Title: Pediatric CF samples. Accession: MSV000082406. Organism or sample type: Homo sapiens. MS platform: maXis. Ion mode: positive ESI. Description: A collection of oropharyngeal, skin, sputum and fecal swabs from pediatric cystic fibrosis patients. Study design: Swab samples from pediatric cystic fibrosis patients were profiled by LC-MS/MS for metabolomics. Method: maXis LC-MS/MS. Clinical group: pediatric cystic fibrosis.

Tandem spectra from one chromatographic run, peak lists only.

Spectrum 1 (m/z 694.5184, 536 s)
(115.072 28)|(117.087 61)|(157.103 18)|(157.117 18)|(166.126 15)|(175.130 63)|(186.120 41)|(233.171 76)|(234.180 18)|(291.214 32)|(309.270 19)|(337.101 100)|(338.104 19)|(349.256 16)|(389.248 18)|(407.294 25)|(425.308 22)|(505.336 22)|(563.372 16)|(621.422 18)|(691.463 18)|(692.611 15)

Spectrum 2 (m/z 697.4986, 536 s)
(117.087 66)|(157.115 16)|(175.129 83)|(186.126 24)|(195.147 17)|(233.171 100)|(291.213 66)|(337.103 23)|(349.052 27)|(349.252 16)|(367.061 19)|(367.269 16)|(389.253 21)|(423.124 58)|(447.295 41)|(479.191 42)|(505.339 18)|(553.262 24)|(563.373 24)|(609.328 18)|(621.421 27)|(695.478 15)

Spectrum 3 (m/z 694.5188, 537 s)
(115.070 20)|(117.086 100)|(175.131 98)|(176.131 19)|(233.173 95)|(291.214 82)|(302.202 20)|(309.274 26)|(337.103 91)|(338.115 23)|(349.255 31)|(365.135 17)|(367.271 16)|(371.237 17)|(389.246 23)|(407.297 28)|(447.287 32)|(465.339 15)|(505.354 18)|(563.379 20)|(621.418 18)|(692.371 16)

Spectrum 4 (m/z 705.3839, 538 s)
(174.095 3)|(179.143 4)|(263.157 3)|(337.105 15)|(338.099 4)|(349.055 5)|(351.069 10)|(352.069 5)|(361.159 3)|(365.134 100)|(366.137 24)|(369.071 4)|(389.301 4)|(425.144 4)|(526.438 4)|(649.268 4)|(649.313 6)|(650.333 4)|(702.481 6)|(703.422 5)|(703.542 5)|(705.379 96)

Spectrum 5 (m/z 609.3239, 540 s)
(173.129 12)|(179.137 10)|(181.082 10)|(183.099 14)|(195.100 19)|(255.230 9)|(284.266 13)|(309.276 15)|(327.225 100)|(328.229 22)|(395.364 67)|(397.080 9)|(413.379 18)|(414.395 14)|(479.259 29)|(497.204 15)|(525.263 13)|(553.262 48)|(554.257 13)|(606.324 12)|(607.419 18)|(609.323 89)

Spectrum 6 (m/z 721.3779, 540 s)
(162.062 3)|(179.071 4)|(246.928 3)|(264.893 3)|(337.102 7)|(338.102 4)|(355.065 5)|(365.138 9)|(413.288 4)|(421.339 3)|(475.412 3)|(533.306 9)|(533.340 5)|(542.457 4)|(593.336 4)|(619.306 4)|(665.312 8)|(718.446 5)|(719.353 4)|(719.445 5)|(719.541 4)|(721.375 100)

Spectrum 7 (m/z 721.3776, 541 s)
(189.110 4)|(199.129 5)|(225.076 3)|(267.012 4)|(311.019 6)|(313.193 4)|(337.102 17)|(338.108 4)|(365.129 5)|(366.138 4)|(409.349 5)|(467.192 4)|(495.339 3)|(533.303 12)|(558.452 4)|(592.330 5)|(621.310 6)|(665.314 6)|(719.355 6)|(719.463 6)|(719.499 10)|(721.377 100)

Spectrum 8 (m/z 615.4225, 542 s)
(89.056 6)|(95.081 6)|(133.083 4)|(183.096 4)|(193.011 5)|(236.999 9)|(239.015 9)|(255.014 8)|(267.086 5)|(285.026 5)|(295.077 4)|(317.172 31)|(318.178 8)|(319.183 8)|(323.142 6)|(337.103 72)|(337.198 6)|(338.109 5)|(427.359 18)|(428.358 4)|(613.410 21)|(615.423 100)

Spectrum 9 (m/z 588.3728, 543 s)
(109.098 4)|(113.055 4)|(147.078 4)|(151.103 3)|(153.067 4)|(165.015 14)|(190.994 21)|(191.998 4)|(192.998 4)|(199.133 6)|(209.005 43)|(210.005 6)|(211.016 5)|(237.000 100)|(238.000 20)|(255.011 66)|(256.014 9)|(273.215 3)|(285.056 4)|(305.241 15)|(311.072 15)|(367.130 5)

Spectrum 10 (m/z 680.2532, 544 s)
(87.040 1)|(109.097 1)|(125.132 1)|(133.082 2)|(175.129 1)|(199.126 4)|(233.070 1)|(237.158 1)|(243.154 1)|(337.102 56)|(338.108 6)|(349.065 1)|(365.134 100)|(365.233 1)|(366.137 29)|(367.068 2)|(367.140 5)|(395.320 1)|(677.348 3)|(678.376 1)|(678.430 2)|(678.478 1)

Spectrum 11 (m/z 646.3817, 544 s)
(149.054 8)|(164.918 8)|(193.009 8)|(205.056 8)|(239.014 8)|(248.998 10)|(264.993 8)|(267.011 59)|(268.013 15)|(283.003 15)|(285.023 23)|(305.158 10)|(313.017 27)|(323.148 7)|(337.107 27)|(365.133 100)|(365.277 8)|(366.135 19)|(367.069 7)|(397.142 15)|(643.428 13)|(644.466 9)

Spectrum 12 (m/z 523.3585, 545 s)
(96.082 8)|(153.051 6)|(164.910 7)|(168.039 7)|(177.085 6)|(193.042 5)|(203.062 7)|(209.075 5)|(228.130 11)|(237.087 5)|(245.125 8)|(273.115 6)|(279.154 5)|(313.255 5)|(337.098 5)|(366.137 5)|(402.307 5)|(459.351 5)|(466.376 8)|(521.319 7)|(521.401 10)|(523.357 100)

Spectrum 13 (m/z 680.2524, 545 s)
(133.082 1)|(157.120 1)|(199.128 4)|(243.099 3)|(284.266 1)|(336.219 1)|(337.101 52)|(338.107 11)|(339.109 1)|(365.133 100)|(365.193 1)|(365.338 1)|(366.137 22)|(367.063 1)|(367.141 6)|(385.177 1)|(529.358 1)|(677.337 1)|(677.410 2)|(677.463 2)|(678.423 1)

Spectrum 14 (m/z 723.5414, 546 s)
(117.088 61)|(157.117 12)|(175.132 48)|(233.174 58)|(244.162 18)|(262.193 12)|(291.217 35)|(313.195 14)|(349.258 12)|(365.143 18)|(366.131 14)|(367.270 15)|(389.244 16)|(407.292 16)|(465.347 15)|(503.328 14)|(523.377 12)|(621.323 12)|(679.462 18)|(721.376 100)|(721.531 15)|(723.537 29)

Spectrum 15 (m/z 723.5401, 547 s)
(117.088 87)|(157.117 43)|(175.128 69)|(186.121 17)|(204.151 23)|(215.162 27)|(233.174 72)|(234.178 21)|(244.164 31)|(273.182 25)|(291.214 44)|(337.105 35)|(365.133 34)|(407.300 22)|(408.299 16)|(447.284 27)|(465.341 31)|(505.344 32)|(563.373 20)|(677.466 18)|(715.030 18)|(721.377 100)

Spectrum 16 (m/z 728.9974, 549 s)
(117.085 26)|(157.119 16)|(175.128 30)|(186.119 27)|(215.144 18)|(233.172 28)|(244.165 14)|(273.182 24)|(291.214 10)|(365.133 11)|(389.250 22)|(447.295 30)|(505.328 31)|(561.361 10)|(563.369 25)|(621.416 23)|(679.452 15)|(726.466 32)|(726.526 18)|(727.024 11)|(727.469 33)|(728.995 100)

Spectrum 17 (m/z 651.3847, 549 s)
(107.083 1)|(148.088 1)|(149.129 3)|(201.156 2)|(207.003 3)|(211.090 1)|(232.988 2)|(233.188 1)|(251.000 2)|(260.978 1)|(278.987 17)|(280.002 1)|(296.997 4)|(309.277 2)|(335.050 3)|(337.104 100)|(337.192 1)|(338.106 21)|(339.112 3)|(353.059 2)|(425.377 2)|(648.453 3)

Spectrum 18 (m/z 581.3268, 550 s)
(129.077 5)|(132.988 4)|(162.100 4)|(171.027 4)|(173.135 4)|(193.160 4)|(223.020 13)|(305.134 12)|(324.274 4)|(325.335 5)|(337.097 9)|(351.141 4)|(366.299 4)|(407.207 7)|(423.197 6)|(479.253 11)|(480.265 8)|(481.269 5)|(507.265 14)|(525.270 9)|(579.340 6)|(581.327 100)

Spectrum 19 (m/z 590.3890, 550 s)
(95.043 3)|(165.016 11)|(167.029 5)|(190.996 9)|(199.131 4)|(209.006 43)|(210.006 3)|(211.020 17)|(227.019 12)|(237.000 42)|(238.009 3)|(239.015 19)|(255.009 23)|(256.011 6)|(257.026 100)|(257.117 3)|(265.069 8)|(283.083 5)|(313.089 3)|(463.186 3)|(481.194 6)|(537.266 12)

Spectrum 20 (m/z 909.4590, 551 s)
(165.090 6)|(183.134 7)|(201.141 5)|(227.123 6)|(303.193 6)|(307.263 6)|(321.242 5)|(390.037 6)|(401.128 5)|(426.755 5)|(431.306 5)|(465.335 5)|(476.338 5)|(581.333 14)|(593.331 57)|(594.314 14)|(595.347 100)|(596.343 41)|(597.353 7)|(607.348 7)|(742.505 6)|(907.620 6)

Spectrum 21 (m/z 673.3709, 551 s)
(149.060 7)|(158.962 6)|(163.069 8)|(251.124 10)|(277.069 9)|(279.121 18)|(280.120 8)|(293.028 12)|(295.226 6)|(305.076 6)|(306.067 7)|(323.073 7)|(337.100 10)|(350.287 6)|(353.193 7)|(407.201 46)|(435.197 11)|(496.431 6)|(499.248 6)|(543.223 6)|(618.297 8)|(673.365 100)

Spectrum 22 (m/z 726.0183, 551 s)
(115.070 28)|(117.086 72)|(157.120 27)|(175.129 100)|(186.120 61)|(215.141 18)|(233.172 93)|(234.178 16)|(244.160 16)|(291.214 84)|(313.192 22)|(331.209 26)|(349.256 25)|(389.248 36)|(407.295 17)|(425.310 26)|(447.290 67)|(505.334 38)|(543.445 18)|(563.379 26)|(621.419 26)|(726.021 17)

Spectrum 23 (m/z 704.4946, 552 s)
(138.087 21)|(156.095 13)|(158.073 24)|(163.075 18)|(317.005 8)|(333.067 8)|(337.102 11)|(351.068 22)|(365.131 100)|(366.135 13)|(423.316 9)|(437.236 9)|(522.449 20)|(523.479 8)|(540.456 68)|(541.457 20)|(542.443 56)|(543.441 46)|(701.411 10)|(701.496 8)|(702.455 9)|(702.520 14)

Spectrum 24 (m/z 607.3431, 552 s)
(133.080 4)|(139.107 5)|(187.165 4)|(197.003 7)|(197.154 4)|(209.083 7)|(243.006 7)|(261.064 4)|(262.110 4)|(331.202 4)|(363.267 4)|(365.130 5)|(413.333 5)|(433.230 4)|(533.277 4)|(549.259 10)|(551.277 17)|(552.259 4)|(552.292 7)|(605.326 24)|(605.399 7)|(607.344 100)

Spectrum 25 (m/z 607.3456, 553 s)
(111.113 6)|(133.083 6)|(157.120 6)|(173.131 9)|(179.105 6)|(197.001 6)|(215.139 6)|(226.006 8)|(253.035 6)|(271.037 8)|(293.208 7)|(366.130 6)|(433.213 8)|(449.226 7)|(477.207 10)|(495.215 9)|(549.263 22)|(551.279 24)|(552.290 11)|(605.326 30)|(605.404 8)|(607.342 100)

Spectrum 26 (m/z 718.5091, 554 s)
(117.087 31)|(157.120 12)|(159.137 18)|(175.128 30)|(186.123 11)|(233.171 31)|(249.093 10)|(337.096 24)|(365.123 18)|(402.342 11)|(467.193 15)|(505.338 13)|(523.249 15)|(523.406 16)|(539.444 11)|(542.438 18)|(556.454 100)|(557.466 36)|(715.438 13)|(715.492 12)|(716.454 12)|(718.506 12)

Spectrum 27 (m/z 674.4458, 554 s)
(163.074 10)|(205.046 9)|(223.057 12)|(261.074 10)|(277.074 30)|(279.118 23)|(295.079 25)|(305.063 100)|(306.065 18)|(323.074 78)|(324.073 16)|(333.136 19)|(337.102 25)|(351.139 15)|(352.148 9)|(365.134 23)|(379.141 79)|(380.140 20)|(381.135 9)|(435.202 45)|(453.212 11)|(509.272 11)

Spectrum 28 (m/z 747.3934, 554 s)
(107.086 3)|(262.983 3)|(268.156 4)|(309.267 3)|(333.285 3)|(337.112 6)|(339.096 3)|(353.016 3)|(364.076 4)|(365.137 8)|(371.023 5)|(417.192 11)|(429.382 3)|(435.194 5)|(438.143 3)|(445.180 100)|(446.183 33)|(447.183 5)|(679.408 6)|(744.476 3)|(745.551 10)|(747.388 22)

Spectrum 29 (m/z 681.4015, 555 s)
(87.039 2)|(150.996 1)|(169.012 2)|(197.006 2)|(215.016 3)|(225.073 1)|(233.024 2)|(289.093 2)|(293.063 1)|(309.273 1)|(337.102 23)|(338.106 6)|(339.110 2)|(365.135 49)|(366.137 13)|(367.130 1)|(549.262 1)|(623.343 8)|(624.341 3)|(678.424 1)|(679.401 100)|(681.409 9)

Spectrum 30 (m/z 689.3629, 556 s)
(162.904 5)|(178.987 4)|(187.022 5)|(197.003 19)|(198.007 7)|(215.014 9)|(233.091 6)|(234.028 5)|(289.090 4)|(309.271 6)|(321.129 5)|(337.103 13)|(406.316 4)|(423.194 17)|(479.260 53)|(480.259 13)|(497.271 30)|(498.277 11)|(633.300 9)|(687.441 5)|(687.505 7)|(689.362 100)

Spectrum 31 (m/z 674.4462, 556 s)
(149.054 19)|(223.060 18)|(231.061 16)|(241.070 13)|(249.068 19)|(251.128 16)|(277.068 65)|(293.043 15)|(295.075 19)|(305.063 51)|(323.076 100)|(333.133 13)|(337.108 38)|(363.283 12)|(365.127 53)|(379.136 31)|(393.294 14)|(407.203 18)|(435.194 24)|(509.278 35)|(671.479 21)|(672.485 12)

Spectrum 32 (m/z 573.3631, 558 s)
(93.065 8)|(167.032 5)|(173.131 7)|(183.027 11)|(184.117 5)|(211.021 13)|(239.018 9)|(239.136 5)|(256.927 7)|(257.027 100)|(258.032 11)|(275.035 6)|(309.280 7)|(337.102 11)|(338.256 5)|(383.322 6)|(411.369 9)|(421.240 5)|(442.327 5)|(570.415 5)|(571.393 12)|(571.445 11)

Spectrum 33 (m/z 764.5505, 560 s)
(133.082 18)|(154.082 12)|(155.068 7)|(172.091 9)|(173.098 7)|(190.103 8)|(223.165 6)|(365.143 10)|(448.336 6)|(459.325 8)|(460.324 9)|(548.468 7)|(566.480 21)|(582.497 7)|(584.488 100)|(585.484 37)|(586.492 18)|(602.503 24)|(603.492 9)|(621.411 6)|(728.518 9)|(761.516 7)

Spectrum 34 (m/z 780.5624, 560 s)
(117.088 16)|(184.069 28)|(185.078 7)|(187.121 7)|(192.161 8)|(215.131 8)|(233.176 19)|(337.109 24)|(338.106 10)|(365.129 8)|(441.319 10)|(445.334 7)|(460.304 8)|(463.243 10)|(483.340 9)|(505.337 9)|(536.727 7)|(777.399 44)|(778.400 14)|(778.512 8)|(778.566 11)|(780.556 100)

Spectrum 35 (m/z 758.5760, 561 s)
(117.089 29)|(184.071 54)|(234.172 28)|(243.210 58)|(244.156 35)|(260.236 100)|(262.222 31)|(278.245 54)|(300.287 59)|(337.114 34)|(389.247 38)|(445.235 54)|(447.318 43)|(459.327 28)|(505.337 52)|(542.490 42)|(560.500 98)|(561.507 39)|(563.372 29)|(621.405 38)|(622.403 29)|(679.456 28)

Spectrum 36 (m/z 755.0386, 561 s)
(115.074 16)|(117.086 50)|(157.098 18)|(157.119 27)|(175.129 89)|(215.147 24)|(233.172 100)|(244.163 19)|(251.184 18)|(273.185 16)|(291.213 38)|(302.203 16)|(320.231 17)|(331.218 18)|(360.249 22)|(389.247 31)|(447.288 24)|(505.330 29)|(560.497 24)|(585.404 17)|(722.560 24)|(755.042 16)

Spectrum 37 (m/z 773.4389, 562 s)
(157.103 1)|(184.066 1)|(261.245 1)|(291.014 1)|(293.025 4)|(337.101 25)|(338.108 5)|(338.161 1)|(339.033 2)|(365.012 4)|(365.133 3)|(367.067 1)|(383.019 4)|(384.033 2)|(439.088 2)|(459.322 100)|(460.324 32)|(461.330 5)|(477.333 4)|(496.145 2)|(505.332 1)|(581.826 1)

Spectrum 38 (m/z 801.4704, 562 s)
(133.102 2)|(155.136 2)|(184.071 6)|(281.195 2)|(337.110 2)|(365.133 51)|(366.139 14)|(367.136 3)|(393.362 2)|(413.246 2)|(437.334 5)|(457.215 2)|(457.305 2)|(458.323 2)|(459.321 100)|(460.329 29)|(461.328 7)|(477.365 2)|(798.554 2)|(799.478 2)|(799.536 3)|(799.583 5)

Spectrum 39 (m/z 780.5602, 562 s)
(117.088 16)|(175.130 11)|(184.068 41)|(195.131 16)|(215.123 13)|(232.157 8)|(233.169 11)|(273.187 11)|(292.214 10)|(309.277 54)|(310.277 12)|(337.103 14)|(437.336 25)|(598.520 10)|(679.445 9)|(745.550 10)|(777.398 28)|(777.464 10)|(777.556 9)|(778.399 21)|(778.564 41)|(780.557 100)

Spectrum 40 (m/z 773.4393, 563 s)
(157.117 1)|(173.112 1)|(265.028 2)|(313.182 2)|(321.059 2)|(328.225 2)|(337.104 29)|(338.114 3)|(340.076 2)|(365.012 5)|(365.136 2)|(383.028 4)|(384.016 2)|(415.269 1)|(459.323 100)|(459.382 4)|(460.325 37)|(461.331 9)|(477.329 3)|(495.142 3)|(769.522 2)|(771.549 1)

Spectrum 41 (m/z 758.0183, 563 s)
(117.087 40)|(157.118 21)|(175.131 34)|(184.072 20)|(233.171 39)|(244.162 20)|(291.214 17)|(445.227 21)|(447.296 24)|(448.301 17)|(459.328 18)|(505.332 20)|(506.334 16)|(542.487 18)|(560.507 27)|(563.374 21)|(578.512 16)|(679.461 31)|(722.558 16)|(737.498 21)|(755.056 15)|(758.017 100)

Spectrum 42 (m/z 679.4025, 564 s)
(126.120 3)|(176.036 3)|(177.115 5)|(197.078 5)|(251.081 4)|(297.270 4)|(309.275 9)|(310.276 6)|(321.057 4)|(337.103 34)|(338.106 9)|(347.265 4)|(365.134 100)|(366.136 26)|(379.140 4)|(417.377 4)|(491.336 5)|(549.255 5)|(621.317 3)|(676.419 5)|(677.388 17)|(679.404 71)

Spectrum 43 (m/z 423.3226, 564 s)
(95.080 8)|(107.088 7)|(134.992 6)|(147.032 7)|(152.996 27)|(162.976 11)|(169.094 6)|(172.191 7)|(175.143 5)|(180.987 15)|(198.997 6)|(201.163 5)|(203.138 6)|(209.196 8)|(210.136 6)|(225.130 6)|(231.165 6)|(259.204 5)|(283.193 8)|(311.803 7)|(421.230 6)|(423.319 100)

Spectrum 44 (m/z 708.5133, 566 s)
(185.150 9)|(186.119 11)|(193.151 8)|(203.126 19)|(215.160 8)|(271.250 10)|(287.182 9)|(313.723 11)|(337.215 9)|(357.192 8)|(364.955 8)|(365.135 69)|(366.140 22)|(417.252 10)|(447.284 8)|(459.841 8)|(511.285 8)|(702.507 9)|(705.380 100)|(705.443 35)|(706.381 68)|(706.476 22)

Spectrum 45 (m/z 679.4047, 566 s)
(133.079 8)|(134.107 6)|(136.117 7)|(142.935 6)|(147.114 6)|(209.146 6)|(260.163 7)|(297.277 6)|(309.274 8)|(321.062 10)|(323.068 8)|(337.103 86)|(338.098 11)|(365.133 100)|(366.139 31)|(423.195 7)|(442.377 7)|(549.278 6)|(623.343 9)|(676.439 7)|(677.387 25)|(679.400 71)

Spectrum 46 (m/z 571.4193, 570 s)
(91.040 6)|(107.046 7)|(111.083 8)|(126.086 6)|(135.038 9)|(137.056 7)|(151.145 7)|(153.084 5)|(159.117 6)|(163.113 5)|(174.130 5)|(183.103 8)|(203.181 6)|(238.223 6)|(254.147 9)|(365.134 5)|(373.265 6)|(387.248 8)|(541.384 6)|(554.443 8)|(569.447 20)|(571.416 100)

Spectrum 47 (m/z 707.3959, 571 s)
(185.149 2)|(296.010 2)|(313.014 2)|(365.133 21)|(366.138 3)|(369.077 3)|(476.239 2)|(477.245 2)|(505.281 2)|(521.196 3)|(534.273 2)|(551.279 2)|(577.267 6)|(578.259 2)|(633.317 2)|(651.338 16)|(652.352 3)|(703.517 2)|(704.532 2)|(705.386 6)|(705.441 3)|(707.397 100)

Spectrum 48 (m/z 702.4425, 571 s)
(221.002 4)|(223.022 21)|(239.018 3)|(249.003 12)|(251.014 5)|(267.011 15)|(295.007 100)|(296.009 14)|(313.017 68)|(314.022 11)|(337.103 4)|(341.084 3)|(351.071 5)|(352.073 3)|(369.081 26)|(370.083 5)|(379.137 3)|(425.143 13)|(426.141 3)|(455.309 3)|(481.206 8)|(509.271 3)

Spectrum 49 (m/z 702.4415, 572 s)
(221.000 3)|(223.021 11)|(249.001 17)|(250.000 3)|(251.019 6)|(267.009 11)|(276.994 5)|(295.005 100)|(296.008 11)|(297.009 3)|(311.002 3)|(313.016 68)|(314.018 11)|(315.021 3)|(323.072 4)|(331.039 3)|(351.069 6)|(369.080 23)|(370.086 5)|(425.146 12)|(426.139 5)|(481.209 5)

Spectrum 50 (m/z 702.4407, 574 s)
(177.016 9)|(223.022 22)|(249.001 25)|(251.013 7)|(258.028 4)|(264.992 4)|(267.010 11)|(292.984 4)|(295.006 100)|(296.012 21)|(310.998 12)|(313.018 71)|(314.019 10)|(323.148 4)|(331.022 4)|(351.063 6)|(369.078 17)|(370.080 8)|(425.144 5)|(481.202 4)|(699.464 4)|(702.444 5)

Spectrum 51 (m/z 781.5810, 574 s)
(117.086 50)|(157.122 22)|(175.129 100)|(233.172 77)|(244.162 32)|(291.215 45)|(331.223 17)|(337.102 54)|(407.298 21)|(425.303 17)|(447.289 21)|(465.340 32)|(483.339 16)|(505.343 33)|(541.383 17)|(598.441 21)|(679.453 19)|(737.491 17)|(777.581 17)|(778.409 26)|(779.456 61)|(779.559 27)

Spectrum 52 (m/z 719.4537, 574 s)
(236.998 65)|(239.092 35)|(246.984 23)|(264.996 46)|(265.995 24)|(267.090 31)|(293.059 29)|(310.999 56)|(311.077 39)|(321.055 38)|(323.151 38)|(329.012 44)|(337.102 100)|(339.072 38)|(349.128 27)|(367.137 87)|(395.134 31)|(423.200 72)|(525.266 48)|(531.357 21)|(667.328 45)|(717.485 35)

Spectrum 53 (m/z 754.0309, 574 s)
(99.077 24)|(115.069 29)|(116.075 20)|(133.081 17)|(175.129 31)|(185.116 17)|(186.117 20)|(214.133 32)|(302.214 16)|(329.241 31)|(337.103 100)|(338.102 17)|(361.248 16)|(365.134 20)|(443.271 30)|(449.325 18)|(561.357 26)|(722.562 17)|(737.541 22)|(751.430 68)|(751.540 59)|(752.435 29)

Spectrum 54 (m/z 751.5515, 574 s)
(115.069 61)|(117.086 44)|(133.083 39)|(159.143 24)|(175.131 45)|(265.144 27)|(271.200 30)|(311.290 34)|(321.241 100)|(337.101 62)|(338.103 41)|(357.873 26)|(389.273 31)|(445.271 40)|(447.309 35)|(448.324 25)|(503.331 24)|(509.378 34)|(748.461 36)|(748.518 37)|(749.469 49)|(749.520 45)

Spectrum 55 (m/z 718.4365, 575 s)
(99.004 36)|(227.127 51)|(236.995 95)|(255.008 48)|(264.994 82)|(267.079 54)|(283.004 100)|(293.063 53)|(311.001 57)|(311.078 89)|(321.058 69)|(323.147 53)|(329.019 47)|(337.100 94)|(339.070 70)|(365.140 45)|(367.132 75)|(368.142 65)|(423.202 76)|(525.278 73)|(526.262 39)|(715.500 41)

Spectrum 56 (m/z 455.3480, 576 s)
(116.096 8)|(122.091 6)|(149.095 7)|(153.095 6)|(173.125 7)|(189.132 12)|(189.160 7)|(191.176 14)|(199.144 6)|(208.135 6)|(213.148 5)|(217.155 11)|(225.124 7)|(233.164 8)|(251.174 9)|(263.132 7)|(329.237 7)|(375.275 6)|(436.334 12)|(439.359 9)|(453.336 13)|(455.347 100)

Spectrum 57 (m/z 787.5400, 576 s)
(175.129 48)|(186.120 40)|(215.145 21)|(233.170 29)|(234.177 25)|(244.165 58)|(273.185 30)|(291.213 31)|(337.102 40)|(365.134 44)|(389.249 23)|(390.253 22)|(447.294 36)|(505.335 43)|(506.334 23)|(563.377 32)|(621.419 47)|(783.558 23)|(784.562 33)|(785.067 26)|(785.547 21)|(787.539 100)

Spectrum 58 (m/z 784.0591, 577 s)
(115.069 21)|(117.086 56)|(157.117 31)|(175.131 100)|(186.120 39)|(215.142 23)|(233.171 77)|(244.164 29)|(262.193 24)|(291.213 38)|(349.259 30)|(367.272 24)|(389.251 43)|(407.300 24)|(425.312 31)|(447.295 43)|(465.337 29)|(505.334 30)|(563.376 25)|(621.417 33)|(781.567 30)|(784.057 54)

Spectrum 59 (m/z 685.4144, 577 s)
(177.015 9)|(221.002 22)|(223.024 14)|(224.026 13)|(227.128 16)|(249.001 59)|(251.020 9)|(257.118 10)|(267.010 39)|(295.005 100)|(296.010 11)|(297.027 33)|(313.018 62)|(315.035 56)|(323.081 10)|(365.142 19)|(369.079 20)|(371.244 10)|(425.154 12)|(427.156 9)|(683.451 15)|(683.511 14)

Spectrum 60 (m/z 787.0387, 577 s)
(117.086 24)|(157.119 21)|(175.132 27)|(186.121 34)|(215.143 25)|(233.173 30)|(244.163 16)|(291.212 19)|(302.707 15)|(313.197 13)|(331.222 13)|(337.100 11)|(389.254 28)|(447.292 31)|(505.333 37)|(563.376 32)|(621.410 19)|(679.457 16)|(784.052 20)|(784.557 44)|(785.053 15)|(787.038 100)

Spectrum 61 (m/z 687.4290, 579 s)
(183.024 11)|(207.028 17)|(211.022 29)|(223.020 10)|(225.033 21)|(229.033 13)|(249.000 12)|(251.018 16)|(267.010 10)|(269.022 13)|(283.011 10)|(295.004 28)|(297.021 100)|(298.022 12)|(301.015 24)|(313.008 11)|(315.032 73)|(316.035 19)|(323.151 10)|(357.079 11)|(427.155 9)|(685.492 18)

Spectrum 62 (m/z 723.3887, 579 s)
(133.083 3)|(171.026 3)|(204.135 2)|(211.171 4)|(227.128 3)|(240.028 3)|(337.104 10)|(365.148 3)|(422.324 2)|(425.202 3)|(463.370 3)|(525.362 3)|(555.214 3)|(599.424 3)|(611.270 10)|(667.329 17)|(668.337 10)|(669.359 2)|(687.435 4)|(720.479 4)|(721.412 27)|(723.394 100)

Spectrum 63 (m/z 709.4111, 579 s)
(297.024 1)|(298.026 1)|(315.032 2)|(317.036 1)|(337.100 1)|(365.132 4)|(366.134 2)|(475.194 1)|(521.196 1)|(551.282 1)|(577.263 2)|(579.273 4)|(580.279 1)|(595.281 2)|(633.318 1)|(651.334 6)|(652.337 2)|(653.347 8)|(654.355 3)|(707.396 56)|(707.487 1)|(709.411 100)
